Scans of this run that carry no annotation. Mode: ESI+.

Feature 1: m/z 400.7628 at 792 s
184.073, 100%
371.245, 26%
371.750, 31%
372.242, 27%
378.746, 32%
380.250, 44%
381.230, 16%
381.746, 18%
389.254, 76%
390.254, 47%

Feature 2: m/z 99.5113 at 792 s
78.998, 14%
83.996, 12%
88.003, 57%
97.008, 100%
98.006, 42%

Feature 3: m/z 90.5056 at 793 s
78.999, 22%
88.002, 100%
88.501, 9%
89.000, 7%
90.505, 4%

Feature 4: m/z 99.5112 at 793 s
74.932, 7%
78.999, 20%
80.870, 7%
83.998, 10%
88.004, 100%
89.947, 3%
91.005, 7%
97.009, 76%
98.005, 22%

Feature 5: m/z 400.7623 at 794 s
184.071, 100%
371.245, 19%
371.746, 15%
378.750, 22%
380.249, 33%
380.751, 26%
381.247, 22%
389.256, 71%
389.759, 33%
390.254, 41%

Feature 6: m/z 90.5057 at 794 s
78.999, 16%
79.880, 3%
83.977, 4%
83.998, 13%
87.003, 3%
88.003, 100%
89.001, 13%

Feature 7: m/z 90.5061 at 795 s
74.936, 1%
78.895, 2%
78.998, 33%
79.986, 2%
87.006, 2%
88.003, 100%
88.879, 1%
89.000, 8%

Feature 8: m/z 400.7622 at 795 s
184.072, 100%
294.161, 13%
371.242, 36%
371.748, 14%
372.248, 12%
380.252, 27%
381.246, 18%
389.256, 67%
389.756, 26%
390.255, 42%

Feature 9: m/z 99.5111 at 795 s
74.937, 5%
78.998, 9%
83.993, 8%
84.994, 6%
87.003, 5%
88.003, 79%
88.086, 3%
89.002, 14%
97.008, 100%
98.005, 26%

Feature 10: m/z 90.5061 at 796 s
74.936, 2%
77.999, 1%
78.998, 32%
79.996, 2%
83.996, 3%
85.006, 1%
87.005, 2%
88.003, 100%
89.001, 5%

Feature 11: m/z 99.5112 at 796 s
78.998, 20%
79.996, 7%
83.978, 2%
86.894, 3%
87.983, 3%
88.004, 59%
89.000, 19%
93.001, 3%
97.008, 100%
98.005, 24%

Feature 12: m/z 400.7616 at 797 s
184.072, 86%
215.957, 13%
371.248, 26%
378.748, 16%
380.248, 40%
380.754, 29%
381.252, 26%
389.258, 100%
389.759, 58%
390.255, 52%

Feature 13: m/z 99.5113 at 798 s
74.935, 5%
78.998, 17%
83.999, 3%
87.004, 13%
88.004, 78%
89.003, 13%
93.001, 2%
96.010, 5%
97.008, 100%
98.006, 17%

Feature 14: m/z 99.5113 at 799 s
77.998, 9%
78.998, 34%
79.995, 8%
87.002, 20%
88.003, 100%
89.001, 8%
92.948, 4%
96.008, 21%
97.008, 83%
98.006, 25%

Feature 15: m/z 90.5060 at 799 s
77.998, 25%
78.998, 40%
79.999, 2%
82.996, 7%
83.995, 7%
84.945, 2%
84.991, 1%
87.003, 78%
88.003, 100%
89.001, 12%

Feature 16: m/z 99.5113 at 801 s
77.997, 27%
78.998, 21%
83.997, 11%
87.003, 64%
88.003, 87%
89.002, 11%
92.946, 10%
96.009, 39%
97.009, 100%
98.007, 29%

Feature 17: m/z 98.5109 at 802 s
77.998, 10%
79.000, 7%
86.007, 6%
86.026, 4%
87.003, 100%
88.003, 26%
88.022, 4%
89.001, 9%
96.008, 35%
97.008, 48%

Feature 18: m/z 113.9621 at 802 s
81.995, 5%
90.000, 7%
90.946, 13%
92.950, 4%
99.007, 13%
100.940, 4%
102.008, 13%
102.954, 4%
103.006, 3%
113.962, 100%

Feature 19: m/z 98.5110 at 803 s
77.998, 21%
78.997, 3%
84.939, 3%
86.006, 3%
87.004, 100%
88.004, 39%
90.005, 4%
92.987, 4%
96.008, 35%
97.007, 34%

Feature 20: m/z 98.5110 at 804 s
77.998, 25%
82.995, 6%
83.994, 4%
85.883, 5%
86.006, 8%
87.003, 100%
88.002, 14%
89.003, 7%
96.007, 43%
97.008, 45%

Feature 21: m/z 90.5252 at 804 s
77.998, 15%
78.999, 6%
79.017, 7%
82.996, 1%
83.996, 2%
87.003, 100%
88.003, 21%
88.024, 6%
89.006, 3%
89.025, 1%

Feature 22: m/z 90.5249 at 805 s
77.998, 26%
78.998, 5%
79.018, 5%
79.998, 1%
82.996, 2%
83.998, 1%
87.003, 100%
88.003, 17%
88.022, 8%
89.002, 1%

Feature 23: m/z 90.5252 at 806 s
77.998, 27%
78.998, 2%
79.016, 5%
82.996, 5%
87.003, 100%
88.003, 20%
88.022, 11%
88.995, 1%

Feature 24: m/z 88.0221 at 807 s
77.000, 29%
77.998, 20%
81.998, 10%
86.007, 100%

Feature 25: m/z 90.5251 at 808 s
77.998, 25%
78.999, 5%
79.017, 3%
82.997, 3%
87.003, 100%
88.003, 10%
88.021, 6%

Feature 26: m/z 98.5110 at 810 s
77.998, 20%
82.997, 6%
83.995, 4%
86.002, 5%
87.003, 100%
88.003, 17%
90.011, 4%
95.010, 5%
96.008, 43%
97.008, 10%

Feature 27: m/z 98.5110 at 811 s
77.999, 23%
82.996, 4%
86.005, 6%
87.003, 100%
88.003, 5%
88.023, 3%
90.946, 3%
95.010, 5%
96.009, 45%
97.007, 9%

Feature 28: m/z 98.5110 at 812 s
77.997, 28%
78.999, 3%
86.004, 3%
87.003, 100%
88.007, 2%
90.006, 3%
90.946, 5%
95.009, 3%
96.008, 35%
97.010, 5%

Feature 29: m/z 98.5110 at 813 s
77.997, 32%
82.996, 7%
86.005, 5%
87.003, 100%
88.003, 7%
89.000, 3%
90.006, 4%
95.011, 5%
96.008, 50%
97.009, 14%

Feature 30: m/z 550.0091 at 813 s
115.957, 26%
133.970, 9%
433.945, 5%
525.995, 11%
526.500, 8%
526.992, 100%
527.495, 14%
527.999, 6%
528.992, 5%
538.501, 10%

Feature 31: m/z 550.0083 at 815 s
115.958, 21%
133.968, 18%
321.925, 4%
525.996, 6%
526.507, 3%
526.994, 100%
527.492, 30%
527.994, 11%
536.991, 5%
538.500, 12%

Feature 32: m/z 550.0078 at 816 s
115.958, 23%
133.971, 8%
229.917, 4%
247.928, 5%
321.933, 5%
525.997, 12%
526.993, 100%
527.493, 26%
527.993, 12%
538.493, 5%

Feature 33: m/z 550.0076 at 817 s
115.959, 15%
133.971, 7%
523.960, 3%
525.997, 8%
526.913, 4%
526.994, 100%
527.493, 23%
527.996, 6%
528.995, 3%
538.500, 9%

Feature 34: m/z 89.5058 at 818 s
77.000, 1%
77.998, 26%
82.996, 4%
86.005, 6%
87.003, 100%
88.004, 1%

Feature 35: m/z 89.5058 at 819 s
77.001, 2%
77.998, 20%
82.996, 3%
86.005, 7%
87.003, 100%

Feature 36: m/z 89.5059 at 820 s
77.000, 2%
77.998, 20%
82.995, 4%
86.005, 6%
87.003, 100%
88.003, 2%

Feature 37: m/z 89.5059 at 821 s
77.001, 1%
77.998, 19%
82.996, 3%
86.006, 6%
87.003, 100%

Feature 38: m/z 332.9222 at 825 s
190.874, 19%
204.885, 29%
222.900, 25%
245.892, 22%
254.895, 19%
263.899, 24%
281.911, 40%
286.863, 18%
291.897, 17%
309.907, 100%

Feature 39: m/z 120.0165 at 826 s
88.094, 15%
96.018, 13%
97.013, 12%
108.015, 100%
109.015, 27%
111.968, 37%
112.977, 51%
113.963, 72%
117.017, 13%
118.009, 14%

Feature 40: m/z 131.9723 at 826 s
86.094, 100%
88.003, 17%
90.902, 27%
97.010, 17%
99.002, 17%
104.010, 21%
111.017, 19%
113.964, 55%
120.967, 17%
131.975, 19%

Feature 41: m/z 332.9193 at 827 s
204.886, 23%
236.876, 13%
245.891, 16%
263.903, 14%
267.903, 12%
281.918, 17%
291.895, 16%
307.912, 32%
308.904, 22%
309.906, 100%

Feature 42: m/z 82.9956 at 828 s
77.017, 19%
77.998, 100%
79.014, 15%
80.016, 16%
81.012, 20%
82.996, 17%

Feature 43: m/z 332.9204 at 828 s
162.872, 22%
190.876, 25%
204.883, 45%
205.890, 24%
214.882, 34%
243.906, 23%
281.910, 70%
308.904, 52%
309.904, 100%
311.904, 24%

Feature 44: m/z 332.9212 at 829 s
204.889, 27%
214.880, 21%
236.876, 34%
263.897, 23%
281.912, 78%
286.868, 27%
291.896, 25%
304.919, 21%
308.899, 46%
309.905, 100%

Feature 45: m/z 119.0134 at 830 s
74.953, 25%
96.013, 49%
100.013, 14%
103.012, 17%
103.952, 14%
108.015, 100%
109.005, 19%
112.975, 17%
116.035, 19%
119.016, 32%

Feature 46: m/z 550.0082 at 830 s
115.958, 17%
133.969, 7%
525.990, 4%
526.498, 3%
526.992, 100%
527.493, 24%
527.993, 6%
528.495, 3%
538.496, 9%
539.002, 3%

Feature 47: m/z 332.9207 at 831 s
204.889, 26%
222.894, 20%
240.911, 32%
263.900, 20%
267.899, 23%
281.913, 62%
284.880, 22%
286.872, 21%
308.901, 23%
309.906, 100%

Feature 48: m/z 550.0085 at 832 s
115.958, 25%
133.968, 8%
247.930, 3%
525.995, 10%
526.502, 3%
526.992, 100%
527.494, 24%
527.993, 7%
536.999, 2%
538.501, 9%

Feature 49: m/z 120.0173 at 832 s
95.935, 10%
96.008, 23%
96.936, 11%
97.952, 25%
106.011, 19%
108.014, 100%
109.014, 14%
111.967, 28%
112.978, 15%
113.962, 30%

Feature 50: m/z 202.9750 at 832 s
116.973, 36%
121.963, 20%
128.939, 19%
131.960, 26%
158.982, 26%
160.963, 100%
162.968, 30%
178.973, 60%
179.973, 23%
196.964, 25%

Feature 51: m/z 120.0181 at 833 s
85.004, 17%
87.003, 27%
97.954, 39%
108.014, 100%
109.016, 35%
111.967, 29%
112.978, 23%
113.961, 60%
114.981, 20%
118.007, 23%

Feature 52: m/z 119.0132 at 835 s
91.931, 17%
95.011, 21%
99.013, 24%
104.941, 22%
108.012, 100%
112.979, 41%
113.963, 59%
115.961, 20%
115.980, 16%
117.020, 17%

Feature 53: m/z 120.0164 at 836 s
88.002, 10%
96.006, 8%
99.008, 26%
107.945, 8%
108.013, 100%
111.968, 17%
112.978, 11%
113.962, 30%
117.012, 17%
118.025, 11%

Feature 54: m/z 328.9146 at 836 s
190.873, 33%
200.864, 42%
202.867, 23%
246.862, 62%
264.873, 31%
282.882, 100%
282.914, 21%
287.908, 24%
305.872, 23%
324.929, 28%

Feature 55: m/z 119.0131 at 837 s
96.007, 96%
97.966, 38%
104.940, 38%
107.014, 100%
108.013, 40%
112.978, 95%
113.960, 51%
115.981, 51%
116.026, 39%
119.016, 81%

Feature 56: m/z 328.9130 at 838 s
190.871, 40%
200.867, 54%
219.874, 36%
228.872, 47%
246.861, 56%
264.866, 81%
280.924, 45%
282.884, 100%
305.903, 52%
306.914, 40%

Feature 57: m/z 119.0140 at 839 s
76.935, 25%
85.004, 30%
95.014, 19%
105.019, 20%
107.017, 31%
108.013, 60%
108.915, 20%
108.974, 20%
113.963, 27%
119.013, 100%

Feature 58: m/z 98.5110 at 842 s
77.997, 18%
82.995, 5%
86.006, 15%
87.003, 100%
88.002, 6%
89.078, 2%
90.009, 4%
95.008, 4%
96.009, 42%
97.008, 5%

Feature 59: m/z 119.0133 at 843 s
74.953, 35%
89.959, 26%
94.940, 38%
97.967, 41%
99.008, 78%
104.017, 29%
108.001, 25%
108.015, 100%
112.976, 43%
113.964, 49%

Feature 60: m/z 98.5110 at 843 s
77.998, 26%
82.997, 5%
83.999, 2%
86.006, 8%
87.003, 100%
88.003, 4%
90.945, 2%
90.987, 2%
96.008, 31%
97.009, 7%

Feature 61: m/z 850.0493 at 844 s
245.930, 7%
431.947, 7%
451.950, 12%
563.961, 8%
664.965, 9%
675.973, 22%
677.975, 7%
808.004, 100%
809.012, 21%
850.051, 44%

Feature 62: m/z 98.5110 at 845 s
74.950, 1%
77.998, 18%
82.994, 6%
86.006, 10%
87.003, 100%
88.003, 6%
90.008, 4%
95.009, 2%
96.008, 30%
97.007, 1%

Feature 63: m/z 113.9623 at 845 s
81.997, 2%
90.946, 28%
91.952, 2%
99.939, 2%
100.008, 1%
100.943, 13%
102.009, 1%
111.032, 3%
112.012, 1%
113.962, 100%

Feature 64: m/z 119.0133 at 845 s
85.007, 45%
85.946, 32%
90.903, 63%
94.947, 49%
108.015, 63%
113.963, 100%
114.978, 41%
116.013, 24%

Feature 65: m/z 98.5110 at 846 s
77.979, 3%
77.996, 4%
86.006, 4%
87.004, 100%
88.006, 11%
89.004, 4%
90.944, 3%
95.017, 5%
96.008, 42%
97.010, 11%

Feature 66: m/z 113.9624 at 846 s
88.999, 1%
90.946, 18%
97.028, 1%
99.004, 1%
100.942, 6%
101.044, 1%
102.949, 1%
108.958, 3%
111.983, 1%
113.962, 100%

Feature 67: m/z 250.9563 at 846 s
133.968, 25%
167.916, 34%
168.977, 16%
178.920, 34%
185.923, 23%
203.936, 21%
213.958, 16%
227.004, 15%
227.939, 100%
245.942, 32%

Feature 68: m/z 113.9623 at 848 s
89.960, 2%
90.948, 33%
91.002, 2%
98.022, 2%
98.985, 3%
100.942, 9%
102.939, 2%
104.013, 2%
108.957, 3%
113.962, 100%

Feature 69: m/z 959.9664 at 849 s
561.222, 6%
599.615, 6%
753.091, 8%
772.831, 8%
789.210, 7%
789.987, 7%
836.158, 7%
921.997, 10%
957.990, 43%
959.966, 100%

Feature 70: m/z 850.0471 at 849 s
245.933, 4%
341.941, 4%
543.968, 9%
602.772, 4%
655.980, 5%
675.978, 7%
695.984, 4%
808.003, 100%
808.997, 12%
850.042, 27%

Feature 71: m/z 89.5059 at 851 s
77.001, 2%
77.997, 18%
81.997, 2%
82.994, 2%
86.006, 8%
87.003, 100%
88.003, 3%

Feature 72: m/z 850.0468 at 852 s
227.923, 5%
245.935, 3%
368.978, 3%
460.984, 4%
463.001, 3%
543.956, 4%
675.984, 7%
808.000, 100%
809.003, 10%
850.046, 33%

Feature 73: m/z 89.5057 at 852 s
77.998, 19%
82.996, 6%
86.007, 3%
86.025, 2%
87.003, 100%
87.049, 1%
87.087, 1%
87.994, 1%

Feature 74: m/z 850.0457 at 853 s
320.913, 3%
321.926, 3%
655.972, 5%
675.978, 9%
676.987, 3%
707.990, 3%
807.919, 6%
808.001, 100%
809.004, 16%
850.043, 43%

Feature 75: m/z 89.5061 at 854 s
76.999, 3%
77.998, 35%
81.992, 3%
86.005, 10%
87.003, 100%

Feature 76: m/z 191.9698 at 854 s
132.955, 34%
142.952, 18%
149.936, 8%
149.966, 17%
150.968, 31%
168.940, 25%
172.976, 12%
173.955, 39%
174.969, 13%
191.971, 100%

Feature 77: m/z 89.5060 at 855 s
77.997, 20%
82.997, 3%
86.003, 1%
87.004, 100%

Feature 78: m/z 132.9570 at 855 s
84.993, 11%
86.096, 26%
88.003, 11%
89.941, 9%
91.004, 14%
113.965, 18%
114.062, 12%
115.962, 16%
121.963, 19%
132.956, 100%

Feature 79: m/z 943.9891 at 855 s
245.175, 7%
431.943, 6%
692.467, 6%
708.857, 10%
747.277, 7%
779.349, 6%
821.194, 7%
881.768, 7%
942.022, 10%
943.995, 100%

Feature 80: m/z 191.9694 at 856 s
92.953, 11%
116.965, 12%
132.957, 61%
149.958, 22%
150.966, 32%
151.934, 14%
164.982, 15%
173.960, 46%
178.987, 18%
191.971, 100%

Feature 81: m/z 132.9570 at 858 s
74.937, 14%
86.094, 57%
90.945, 10%
91.041, 11%
110.028, 11%
113.963, 18%
118.035, 13%
121.021, 12%
122.011, 13%
132.956, 100%

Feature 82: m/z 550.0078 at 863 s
115.959, 16%
184.957, 10%
370.794, 10%
444.370, 10%
503.777, 20%
507.106, 10%
526.994, 100%
527.989, 35%
528.987, 15%
538.489, 16%

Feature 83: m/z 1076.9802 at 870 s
677.972, 10%
720.001, 12%
1019.985, 11%
1035.936, 22%
1036.969, 10%
1051.942, 9%
1051.985, 10%
1053.962, 100%
1054.963, 13%
1055.978, 14%

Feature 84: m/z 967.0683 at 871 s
299.930, 7%
338.219, 5%
421.885, 5%
565.952, 9%
630.606, 5%
790.001, 14%
808.015, 6%
922.004, 100%
923.005, 14%
924.008, 6%

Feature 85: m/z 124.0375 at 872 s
79.017, 5%
80.048, 2%
113.959, 9%
124.037, 100%

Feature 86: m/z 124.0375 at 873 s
80.048, 6%
83.975, 8%
120.970, 6%
124.038, 100%

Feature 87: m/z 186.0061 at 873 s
98.974, 66%
143.958, 33%
143.994, 35%
144.981, 35%
145.005, 30%
158.009, 42%
161.974, 29%
163.019, 100%
176.020, 30%
181.028, 32%

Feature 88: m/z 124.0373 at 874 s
80.049, 7%
91.028, 13%
99.950, 5%
101.006, 7%
113.961, 22%
124.038, 100%

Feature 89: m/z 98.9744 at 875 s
77.998, 11%
78.998, 5%
87.004, 14%
88.019, 5%
96.008, 15%
98.974, 100%

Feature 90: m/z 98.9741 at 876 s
77.999, 6%
79.017, 7%
87.002, 22%
88.003, 5%
96.015, 10%
97.006, 16%
97.021, 9%
98.975, 100%

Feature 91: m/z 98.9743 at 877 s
82.998, 4%
87.003, 19%
88.021, 3%
96.009, 6%
97.008, 8%
98.974, 100%

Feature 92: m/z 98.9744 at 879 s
77.999, 5%
82.996, 3%
83.995, 4%
87.003, 6%
88.004, 3%
96.008, 8%
97.009, 4%
98.974, 100%

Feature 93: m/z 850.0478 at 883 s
225.926, 3%
248.910, 5%
265.023, 3%
561.973, 4%
635.978, 3%
675.988, 4%
808.002, 100%
809.006, 16%
810.006, 3%
850.047, 25%

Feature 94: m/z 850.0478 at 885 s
247.929, 4%
299.927, 5%
339.948, 6%
391.944, 5%
543.960, 9%
621.843, 4%
675.976, 21%
807.998, 100%
809.008, 20%
850.047, 51%

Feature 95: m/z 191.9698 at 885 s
102.966, 14%
114.941, 11%
131.004, 11%
131.034, 14%
132.957, 29%
162.956, 12%
167.944, 11%
173.955, 22%
174.984, 11%
191.969, 100%

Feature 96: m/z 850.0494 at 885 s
349.970, 4%
353.988, 4%
501.003, 4%
675.999, 8%
767.378, 4%
808.000, 100%
808.351, 4%
809.001, 17%
810.013, 6%
850.051, 39%

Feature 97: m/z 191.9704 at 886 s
87.032, 13%
131.002, 18%
132.957, 81%
142.949, 30%
144.978, 13%
150.963, 31%
163.024, 13%
173.956, 35%
173.974, 15%
191.969, 100%

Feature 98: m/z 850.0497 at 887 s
173.999, 5%
227.926, 8%
236.959, 4%
431.946, 5%
563.980, 5%
675.979, 13%
807.929, 10%
807.998, 100%
809.010, 20%
850.044, 44%

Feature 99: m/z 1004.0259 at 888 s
84.079, 19%
371.321, 8%
371.867, 8%
705.831, 7%
802.975, 11%
851.761, 7%
914.325, 8%
943.991, 100%
944.922, 7%
945.000, 31%

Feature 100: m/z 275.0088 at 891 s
132.956, 53%
142.954, 31%
173.959, 37%
191.969, 100%
209.979, 31%
214.983, 22%
215.989, 19%
232.995, 24%
233.982, 31%
252.955, 20%

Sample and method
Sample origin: Mus musculus
Instrument: Bruker impact HD (Q-TOF)
Sample: time: embryonic day 15.5
Title: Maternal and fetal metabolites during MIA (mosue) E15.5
